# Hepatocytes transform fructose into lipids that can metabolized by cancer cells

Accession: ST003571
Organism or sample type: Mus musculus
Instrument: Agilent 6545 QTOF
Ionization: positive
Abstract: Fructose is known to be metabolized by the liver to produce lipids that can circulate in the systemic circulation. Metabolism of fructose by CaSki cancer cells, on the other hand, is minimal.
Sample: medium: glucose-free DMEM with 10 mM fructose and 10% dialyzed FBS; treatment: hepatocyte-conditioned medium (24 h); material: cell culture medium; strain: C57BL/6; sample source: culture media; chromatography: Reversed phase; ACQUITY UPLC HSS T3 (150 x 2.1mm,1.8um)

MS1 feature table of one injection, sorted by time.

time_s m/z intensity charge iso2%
189 980.6 3.6e2 - -
190 521.3 4.3e2 - -
190 371.3 3.4e2 - -
190 277.2 3.3e2 - -
191 902.8 6.6e2 - -
191 543.3 4.6e2 - -
191 640.4 4.3e2 - -
191 499.8 2.7e2 - -
192 499.3 4.7e2 - -
192 936.6 4.6e2 - -
192 214.9 3.2e2 - -
192 764.8 2.8e2 - -
193 716.4 3.5e2 - -
193 880.8 3.4e2 - -
193 786.8 2.6e2 - -
194 1342.7 2.8e2 - -
194 484.4 3.7e2 - -
194 1254.7 3.3e2 - -
194 937.6 2.6e2 - -
196 567.4 3.2e2 - -
198 892.5 6.2e2 - -
198 1496.6 4.5e2 - -
200 848.5 6.6e2 1 -
200 206.2 5.9e2 - -
200 893.5 3.9e2 - -
201 1342.7 2.6e2 - -
203 792.6 4.6e2 - -
203 258.3 3.7e2 - -
204 412.9 4.6e2 - -
205 214.9 3.3e2 - -
206 761.5 4.1e2 - -
207 1166.7 4.3e2 - -
208 760.5 6.5e2 - -
208 764.8 4.0e2 - -
208 962.7 3.3e2 - -
209 805.5 3.8e2 - -
209 440.4 2.9e2 - -
209 484.4 2.7e2 - -
210 1452.7 3.0e2 - -
210 717.4 3.1e2 - -
211 990.7 2.7e2 - -
214 716.4 5.9e2 - -
214 704.5 5.2e2 - -
216 390.9 4.2e2 - -
216 610.8 3.0e2 - -
217 672.4 5.0e2 - -
217 502.4 3.8e2 - -
217 253.2 5.9e2 - -
218 214.9 2.9e2 - -
218 1342.7 3.2e2 - -
219 1166.7 2.7e2 - -
219 296.3 6.7e2 - -
219 315.3 6.2e2 - -
219 786.8 3.6e2 - -
220 269.3 3.4e2 - -
220 214.9 2.7e2 - -
221 628.4 3.6e2 - -
221 1254.7 3.3e2 - -
222 516.4 5.2e2 - -
222 226.3 5.5e2 - -
223 848.5 3.8e2 - -
223 617.5 3.8e2 - -
223 892.5 2.8e2 - -
224 1672.6 2.5e2 - -
226 520.3 4.3e2 - -
226 880.8 3.9e2 - -
226 566.8 3.5e2 - -
228 332.3 4.0e2 - -
228 362.3 3.0e2 - -
229 529.4 5.4e2 - -
229 258.3 4.8e2 - -
230 764.8 3.4e2 - -
233 529.4 4.4e2 - -
233 532.4 3.4e2 - -
234 1166.7 2.6e2 - -
235 792.8 6.3e2 - -
235 214.9 4.0e2 - -
235 617.4 4.0e2 - -
235 562.4 3.8e2 - -
235 467.4 4.3e2 - -
235 990.7 2.9e2 - -
236 1452.7 3.1e2 - -
237 488.4 3.2e2 - -
238 764.8 3.6e2 - -
239 610.8 3.7e2 - -
239 423.3 5.8e2 - -
241 1518.6 3.1e2 - -
242 892.5 3.3e2 - -
242 283.3 3.2e2 - -
242 572.4 2.8e2 - -
243 566.8 3.3e2 - -
243 990.7 2.7e2 - -
243 1166.7 2.6e2 - -
244 1254.7 2.4e2 - -
246 401.3 4.2e2 - -
247 616.5 3.1e2 - -
248 529.4 4.1e2 - -
248 534.3 4.0e2 - -
249 422.4 4.4e2 - -
250 214.9 4.2e2 - -
251 588.8 4.3e2 - -
251 528.4 2.7e2 - -
251 447.2 5.1e2 - -
253 308.3 4.4e2 - -
253 814.8 3.4e2 - -
254 298.3 4.2e2 - -
254 1518.6 4.0e2 - -
254 786.8 3.1e2 - -
256 716.4 4.2e2 - -
256 566.8 3.1e2 - -
257 247.2 3.8e2 - -
257 678.5 2.7e2 - -
258 330.3 5.1e2 - -
258 672.4 2.7e2 - -
258 610.8 3.8e2 - -
259 764.8 3.1e2 - -
259 1342.7 3.0e2 - -
259 616.5 2.9e2 - -
259 1518.6 2.4e2 - -
261 566.8 3.7e2 - -
262 786.8 2.9e2 - -
263 214.9 3.1e2 - -
263 688.5 2.7e2 - -
263 529.4 4.9e2 - -
263 543.4 2.7e2 - -
264 286.3 3.0e2 - -
265 810.6 3.9e2 - -
265 327.1 3.6e2 - -
266 962.7 2.5e2 - -
267 456.2 4.1e2 - -
267 543.5 2.9e2 - -
268 459.5 3.9e2 - -
268 370.1 3.9e2 - -
269 766.5 4.8e2 - -
269 892.5 3.5e2 - -
270 394.3 3.4e2 - -
270 286.3 3.8e2 - -
271 688.5 4.0e2 - -
271 265.3 3.9e2 - -
272 1144.7 6.1e2 - -
272 814.8 3.2e2 - -
272 723.5 3.1e2 - -
272 1518.6 3.0e2 - -
273 644.5 6.6e2 - -
273 497.3 4.3e2 - -
274 434.8 3.1e2 - -
274 786.8 3.0e2 - -
275 645.5 3.6e2 - -
275 528.4 3.1e2 - -
275 572.4 2.7e2 - -
276 370.1 4.5e2 - -
277 616.5 3.2e2 - -
277 592.4 3.8e2 - -
277 214.9 3.1e2 - -
278 764.8 4.0e2 - -
278 551.3 2.9e2 - -
279 515.4 4.1e2 - -
279 286.3 3.3e2 - -
279 521.3 2.5e2 - -
279 1518.6 2.3e2 - -
279 440.4 3.6e2 - -
280 456.2 3.5e2 - -
280 1342.7 3.2e2 - -
280 638.8 4.1e2 - -
282 557.4 3.6e2 - -
283 588.8 4.4e2 - -
283 214.9 4.4e2 - -
284 557.4 5.1e2 - -
284 513.4 4.0e2 - -
284 786.8 3.6e2 - -
284 572.4 2.5e2 - -
284 434.8 3.1e2 - -
286 672.4 2.6e2 - -
288 591.4 3.7e2 - -
288 515.4 4.2e2 - -
288 1342.7 3.5e2 - -
289 279.3 4.3e2 - -
289 616.5 2.9e2 - -
292 638.8 3.2e2 - -
292 848.5 4.4e2 - -
292 672.4 3.9e2 - -
292 704.9 3.4e2 - -
293 996.6 2.7e2 - -
294 616.5 3.1e2 - -
295 1276.7 4.1e2 - -
295 257.3 3.4e2 - -
296 952.6 3.8e2 - -
296 333.0 2.7e2 - -
297 390.9 4.5e2 - -
297 434.8 3.2e2 - -
297 1078.8 4.2e2 - -
297 1496.6 2.7e2 - -
298 214.9 4.0e2 - -
298 1474.7 3.1e2 - -
299 239.1 2.7e2 - -
299 936.6 2.7e2 - -
300 908.6 4.0e2 - -
301 469.4 5.0e2 - -
303 638.8 3.9e2 - -
303 616.5 3.0e2 - -
304 892.5 4.1e2 - -
304 786.8 2.7e2 - -
304 864.5 4.2e2 - -
304 363.3 3.1e2 - -
305 284.3 5.0e2 - -
306 458.3 5.7e2 - -
306 704.9 3.3e2 - -
306 565.4 3.1e2 - -
306 634.5 2.8e2 - -
307 1078.8 3.6e2 - -
307 214.9 3.7e2 - -
308 286.3 4.4e2 - -
308 462.8 3.6e2 - -
308 572.4 3.3e2 - -
309 528.4 3.8e2 - -
311 1496.6 3.1e2 - -
312 462.8 3.3e2 - -
313 609.4 2.8e2 - -
314 195.1 3.8e2 - -
314 363.3 3.6e2 - -
315 820.5 4.6e2 - -
315 610.8 3.8e2 - -
315 672.4 3.2e2 - -
316 1496.6 3.2e2 - -
317 257.3 3.9e2 - -
317 322.2 3.6e2 - -
317 936.6 3.4e2 - -
318 702.5 3.9e2 - -
319 528.4 3.2e2 - -
319 600.5 5.4e2 - -
320 704.9 2.6e2 - -
320 299.3 2.9e2 - -
321 764.8 2.3e2 - -
321 616.5 4.1e2 - -
321 434.8 4.0e2 - -
321 672.4 3.8e2 - -
322 776.5 3.4e2 - -
323 246.2 4.2e2 - -
323 523.4 2.6e2 - -
324 565.4 3.1e2 - -
325 615.5 4.0e2 - -
326 908.6 2.7e2 - -
326 214.9 4.3e2 - -
327 556.4 6.0e2 - -
327 1342.7 3.4e2 - -
327 515.4 3.4e2 - -
327 1276.7 2.9e2 - -
328 501.4 3.7e2 - -
330 462.8 3.1e2 - -
331 571.5 5.5e2 - -
333 610.8 3.5e2 - -
335 902.8 3.6e2 - -
335 257.3 3.4e2 - -
335 864.5 2.9e2 - -
336 236.9 2.5e2 - -
337 512.4 6.4e2 - -
337 908.6 3.5e2 - -
338 390.9 4.4e2 - -
338 936.6 4.5e2 - -
338 588.8 4.2e2 - -
339 952.6 3.2e2 - -
340 616.5 3.9e2 - -
340 501.4 3.8e2 - -
340 434.8 3.4e2 - -
340 440.4 3.0e2 - -
341 515.4 3.8e2 - -
341 462.8 4.1e2 - -
344 1496.6 2.9e2 - -
345 336.3 5.3e2 - -
346 483.4 4.4e2 - -
347 527.4 5.3e2 - -
347 314.2 3.4e2 - -
347 820.5 3.3e2 - -
347 424.4 4.7e2 - -
348 439.4 4.0e2 - -
348 521.3 4.1e2 - -
349 286.3 5.5e2 - -
349 434.8 3.1e2 - -
351 848.5 5.2e2 - -
351 672.4 3.8e2 - -
352 1166.7 4.3e2 - -
352 820.5 3.3e2 - -
353 512.4 4.1e2 - -
353 257.3 3.5e2 - -
353 440.4 3.2e2 - -
354 314.3 4.9e2 - -
354 704.5 3.5e2 - -
354 501.4 3.1e2 - -
354 980.6 3.0e2 - -
354 236.9 3.0e2 - -
354 421.4 3.0e2 - -
355 996.6 3.7e2 - -
355 908.6 3.2e2 - -
355 264.9 3.7e2 - -
356 377.3 5.0e2 - -
356 864.5 3.9e2 - -
356 716.4 5.4e2 - -
356 214.9 3.9e2 - -
358 439.4 3.5e2 - -
358 468.4 5.0e2 - -
358 902.8 3.6e2 - -
361 744.5 2.7e2 - -
363 786.8 3.2e2 - -
363 333.3 2.6e2 - -
364 424.4 5.2e2 - -
364 390.9 3.8e2 - -
364 776.5 3.3e2 - -
365 632.8 3.1e2 - -
366 257.3 3.6e2 - -
367 864.5 3.7e2 - -
367 908.6 2.6e2 - -
368 572.4 5.0e2 - -
368 1276.7 2.8e2 - -
370 515.4 4.0e2 - -
370 1342.7 2.7e2 - -
371 380.3 5.0e2 - -
371 462.8 4.4e2 - -
371 434.8 4.1e2 - -
371 702.5 3.6e2 - -
372 363.3 3.0e2 - -
372 936.6 2.9e2 - -
372 350.3 2.8e2 - -
373 1342.7 4.0e2 - -
374 590.4 2.8e2 - -
374 441.4 6.3e2 - -
374 455.5 3.6e2 - -
374 952.6 3.0e2 - -
374 264.9 2.8e2 - -
375 528.4 4.3e2 - -
376 257.3 3.7e2 - -
376 319.3 4.2e2 - -
377 805.5 2.8e2 - -
378 333.3 3.4e2 - -
379 358.4 3.3e2 - -
379 700.4 2.9e2 - -
381 776.5 3.0e2 - -
382 658.5 4.9e2 - -
382 936.6 3.7e2 - -
382 572.4 3.3e2 - -
382 952.6 3.2e2 - -
382 236.9 3.1e2 - -
383 489.2 5.9e2 - -
383 501.4 3.8e2 - -
383 990.7 5.4e2 - -
383 321.2 4.5e2 - -
384 506.2 3.5e2 - -
384 484.4 4.5e2 - -
384 430.4 4.3e2 - -
385 264.9 2.8e2 - -
385 412.9 5.2e2 - -
387 614.5 6.5e2 1 -
387 632.8 2.5e2 - -
387 616.5 3.7e2 - -
388 501.4 3.3e2 - -
388 571.5 3.2e2 - -
390 453.4 3.8e2 - -
390 572.4 3.6e2 - -
390 776.5 2.5e2 - -
390 660.8 3.0e2 - -
391 236.9 3.3e2 - -
391 425.2 3.2e2 - -
392 374.3 3.2e2 - -
392 486.3 5.0e2 - -
392 382.4 3.6e2 - -
393 744.5 3.2e2 - -
393 335.3 3.7e2 - -
394 786.8 3.0e2 - -
395 527.4 2.7e2 - -
396 434.8 4.6e2 - -
396 936.6 3.2e2 - -
396 564.6 2.8e2 - -
397 281.3 2.5e2 - -
398 440.4 2.9e2 - -
398 632.8 2.6e2 - -
399 425.2 2.5e2 - -
401 484.4 3.1e2 - -
401 776.5 2.7e2 - -
403 610.8 4.5e2 - -
403 528.4 4.2e2 - -
403 1342.7 2.9e2 - -
403 588.8 3.9e2 - -
404 293.3 4.4e2 - -
404 908.6 4.1e2 - -
404 820.5 3.9e2 - -
404 616.5 3.6e2 - -
404 515.4 2.7e2 - -
404 632.8 2.5e2 - -
404 1012.7 3.6e2 - -
405 634.5 2.8e2 - -
405 660.5 2.7e2 - -
409 236.9 3.8e2 - -
409 321.2 4.4e2 - -
410 390.9 4.1e2 - -
410 572.4 3.8e2 - -
410 952.6 3.5e2 - -
411 512.3 4.6e2 - -
412 616.5 3.5e2 - -
412 704.5 2.9e2 - -
412 836.8 2.9e2 - -
413 434.8 4.2e2 - -
